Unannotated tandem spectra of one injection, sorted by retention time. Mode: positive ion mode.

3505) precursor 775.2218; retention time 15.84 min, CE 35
613.1110 (999), 612.0967 (205), 701.9785 (115), 449.2884 (95), 450.0111 (93), 757.3727 (80), 645.2349 (78), 451.0981 (75), 611.1174 (74), 287.0941 (63), 335.1654 (45)

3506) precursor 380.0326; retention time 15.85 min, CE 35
311.9334 (999)

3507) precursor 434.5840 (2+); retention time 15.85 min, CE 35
664.9256 (999), 503.0223 (339), 413.8407 (147), 353.4089 (105), 145.0451 (97), 379.0528 (82), 449.1369 (79), 287.2184 (59), 333.0049 (57), 705.9617 (48), 502.0573 (42)

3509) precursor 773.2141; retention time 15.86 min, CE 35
611.0040 (999), 449.0239 (253), 287.0650 (120)

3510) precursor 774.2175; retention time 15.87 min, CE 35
612.0638 (999), 610.9774 (988), 450.0311 (218), 449.1346 (198), 287.1675 (105), 755.4792 (63), 593.3608 (47), 748.8500 (43)

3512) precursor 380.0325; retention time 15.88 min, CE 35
311.9547 (999), 311.2247 (124)

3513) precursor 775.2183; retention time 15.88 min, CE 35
613.0696 (999), 612.2339 (374), 451.0709 (152), 611.0370 (93), 449.1531 (85), 763.9476 (67), 450.0112 (64), 728.2508 (62), 702.0363 (61), 287.0660 (53), 619.8968 (44), 594.0213 (42)

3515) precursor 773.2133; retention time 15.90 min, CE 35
611.0501 (999), 449.1247 (225), 287.0164 (128)

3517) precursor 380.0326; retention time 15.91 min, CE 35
311.9444 (999), 311.0884 (72)

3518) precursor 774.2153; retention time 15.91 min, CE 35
612.0920 (999), 611.0374 (408), 450.1727 (198), 449.2283 (133), 287.1896 (45), 288.2170 (44)

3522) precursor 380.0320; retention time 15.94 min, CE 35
311.9530 (999), 311.2414 (92)

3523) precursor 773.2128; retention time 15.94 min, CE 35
611.0258 (999), 449.0878 (282), 287.1506 (88)

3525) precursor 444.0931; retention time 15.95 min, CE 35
314.9149 (999), 251.0383 (611), 380.0803 (498), 426.2106 (51)

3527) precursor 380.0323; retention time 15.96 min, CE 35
311.9546 (999), 311.2391 (143)

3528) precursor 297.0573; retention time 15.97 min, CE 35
168.0061 (999), 151.0522 (199), 280.0076 (75)

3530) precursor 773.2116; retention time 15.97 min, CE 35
611.0533 (999), 449.1610 (114), 287.2111 (86), 755.2752 (42)

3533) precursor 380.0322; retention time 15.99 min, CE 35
311.8900 (999)

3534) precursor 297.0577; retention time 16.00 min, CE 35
167.9908 (999), 151.0431 (210), 279.9881 (75)

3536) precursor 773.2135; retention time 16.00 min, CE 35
611.0933 (999), 449.1570 (486), 287.0893 (270), 707.3337 (65), 751.4586 (54), 466.8525 (45), 736.9037 (41), 593.2735 (40)

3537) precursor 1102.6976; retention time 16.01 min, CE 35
666.3641 (999), 665.3287 (774), 648.2524 (350), 1084.7297 (331), 1044.5927 (287), 647.2455 (231), 485.2343 (197), 486.2061 (138), 1084.0005 (112), 893.5094 (107), 339.2114 (99), 989.3256 (97), 607.1691 (85), 891.4174 (84), 1043.1733 (79), 892.3163 (76), 745.4277 (67), 608.2816 (65), 391.3468 (57), 504.1232 (55), 1043.9315 (50), 487.2218 (50), 874.2194 (49), 505.1661 (49), 834.1637 (45), 971.3511 (43)

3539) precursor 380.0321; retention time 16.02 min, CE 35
311.9796 (999), 311.1744 (174)

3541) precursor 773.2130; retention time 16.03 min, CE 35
611.1779 (999), 448.9772 (516), 610.5109 (234), 287.1661 (176), 723.6853 (141), 745.8930 (118), 629.5608 (89), 741.2335 (89), 413.0969 (84), 299.3563 (73), 368.1116 (71), 727.0967 (69), 650.7153 (68), 659.2658 (60), 640.0569 (57), 641.1785 (51), 754.0825 (41)

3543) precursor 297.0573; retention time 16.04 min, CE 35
167.9910 (999), 150.9897 (186), 281.1206 (102), 250.8239 (77), 280.0275 (65)

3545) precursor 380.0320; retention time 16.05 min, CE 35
311.9528 (999), 311.2463 (110)

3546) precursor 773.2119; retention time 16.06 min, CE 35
449.0503 (999), 611.0720 (897), 287.1212 (484), 758.5172 (91), 639.9254 (51), 754.7484 (43), 727.6601 (42)

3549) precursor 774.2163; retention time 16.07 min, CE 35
612.0070 (999), 450.0894 (995), 287.2142 (716), 610.9659 (681), 448.9694 (522), 677.7962 (402), 696.3821 (228), 647.7242 (183), 465.2108 (182), 672.8053 (181), 341.0859 (135), 288.2107 (130), 448.1463 (120), 473.2555 (105), 641.9796 (104), 491.1093 (89), 459.2133 (81), 311.1908 (72), 370.4257 (68), 600.1116 (59), 645.7318 (59), 737.3725 (54), 340.0476 (53), 615.2641 (42), 546.0121 (42), 376.9786 (42)

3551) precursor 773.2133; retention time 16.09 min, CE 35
449.1143 (999), 611.0017 (876), 287.1243 (702), 329.1688 (80), 431.2868 (57), 593.0673 (49), 473.2421 (41)

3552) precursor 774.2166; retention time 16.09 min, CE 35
450.1619 (999), 612.0044 (882), 449.1415 (603), 287.0682 (448), 288.1100 (359), 754.6404 (341), 611.1356 (233), 755.7623 (124), 691.1302 (105), 535.4584 (101), 710.2469 (88), 641.4554 (80), 519.1002 (72), 737.6163 (71), 683.7303 (69), 474.2896 (54), 528.3572 (49), 466.2598 (44)

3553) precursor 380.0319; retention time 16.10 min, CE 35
311.8885 (999)

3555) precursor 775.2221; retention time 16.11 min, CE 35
613.2808 (999), 451.0902 (926), 449.1453 (555), 655.1947 (302), 703.1120 (242), 325.1899 (219), 301.0964 (215), 403.3940 (194), 756.8936 (178), 677.0728 (177), 289.0199 (158), 645.4024 (142), 528.7114 (136), 719.1769 (133), 612.5997 (122), 621.9893 (118), 643.7461 (77), 581.2353 (62), 757.5968 (52)

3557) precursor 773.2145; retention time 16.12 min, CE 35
449.1269 (999), 610.9633 (817), 287.1572 (734), 431.1253 (232), 329.1156 (136), 629.3977 (53), 592.9027 (48)

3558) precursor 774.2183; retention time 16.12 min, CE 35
449.0506 (999), 610.8677 (845), 287.1705 (511), 450.1353 (43)

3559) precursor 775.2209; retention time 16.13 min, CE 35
763.6808 (999), 559.2352 (409), 287.2110 (385), 329.3650 (321), 449.2722 (302), 637.2300 (276), 721.0878 (230), 565.2198 (156), 670.5315 (155), 626.5856 (144), 701.9286 (144), 327.2130 (131), 288.1452 (119), 380.1258 (88), 646.3203 (71), 451.2820 (70)

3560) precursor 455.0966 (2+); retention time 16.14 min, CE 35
436.5941 (999), 411.5966 (824), 440.0346 (757), 321.2424 (504), 437.4843 (426), 395.1512 (400), 397.0468 (373), 408.7389 (362), 365.0301 (356), 432.3079 (355), 322.1457 (336), 380.2459 (284), 439.0845 (277), 293.1330 (261), 332.3575 (260), 419.1599 (248), 359.0136 (236), 323.0862 (233), 288.0997 (223), 379.5399 (219), 306.2029 (210), 413.5951 (199), 341.2936 (176), 418.2585 (175), 430.3726 (172), 181.9926 (170), 431.3308 (168), 761.4216 (152), 394.1114 (143), 434.1212 (139), 380.8891 (138), 357.9801 (127), 367.7166 (126), 410.6446 (123), 301.3909 (123), 241.0139 (120)

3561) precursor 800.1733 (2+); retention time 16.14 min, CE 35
1150.0015 (999), 1151.0254 (927), 449.0439 (831), 1273.8700 (699), 827.0849 (656), 826.0984 (557), 287.0611 (553), 772.6761 (348), 1274.9200 (306), 611.0146 (168), 449.9034 (65), 637.1396 (53), 612.0168 (44), 718.3495 (44), 735.9717 (40)

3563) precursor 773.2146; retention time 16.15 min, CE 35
449.1660 (999), 610.9103 (853), 287.0901 (670), 431.0984 (155), 755.1724 (113), 553.3227 (73), 641.3311 (64), 436.9144 (46), 491.2894 (42)

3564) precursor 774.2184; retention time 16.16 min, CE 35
449.0076 (999), 610.8934 (933), 287.0934 (545), 611.9797 (70), 431.1618 (54), 329.1688 (48)

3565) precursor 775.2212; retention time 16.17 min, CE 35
612.9306 (999), 747.1042 (520), 758.6693 (458), 451.1111 (359), 329.3085 (359), 450.3582 (231), 597.9163 (222), 702.0643 (194), 654.2637 (186), 503.0858 (149), 748.2798 (147), 397.2560 (137), 687.9511 (132), 288.9979 (113), 308.0998 (98), 530.3089 (94)

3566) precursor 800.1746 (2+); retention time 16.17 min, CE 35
1150.8955 (999), 827.0222 (545), 1274.8372 (416), 1149.8134 (389), 772.7835 (354), 287.1181 (347), 449.0443 (321), 825.9988 (231), 611.0153 (158), 1274.1266 (146), 665.1747 (85), 288.2024 (84), 637.1234 (74), 989.1838 (71), 719.1520 (57), 611.9276 (54), 449.7126 (53), 782.4493 (52)

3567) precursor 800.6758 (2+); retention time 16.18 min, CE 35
1152.0725 (999), 1150.8899 (858), 449.0538 (729), 287.1416 (559), 828.1172 (544), 1149.9502 (443), 1274.8387 (436), 772.7162 (323), 1276.0078 (312), 826.3153 (310), 450.0450 (279), 719.4191 (277), 898.8387 (219), 947.3567 (175), 827.0349 (174), 665.0136 (159), 1273.9442 (153), 783.4351 (107), 288.2719 (97), 773.5510 (90), 608.1878 (85), 1437.2308 (67), 542.2297 (51)

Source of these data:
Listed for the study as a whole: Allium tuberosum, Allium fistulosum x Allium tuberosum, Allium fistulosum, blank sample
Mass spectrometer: LTQ-FT (Thermo Fisher Scientific)
Sample: organism: Allium tuberosum; tissue: leaf; cultivar: Kinumidori
Dataset: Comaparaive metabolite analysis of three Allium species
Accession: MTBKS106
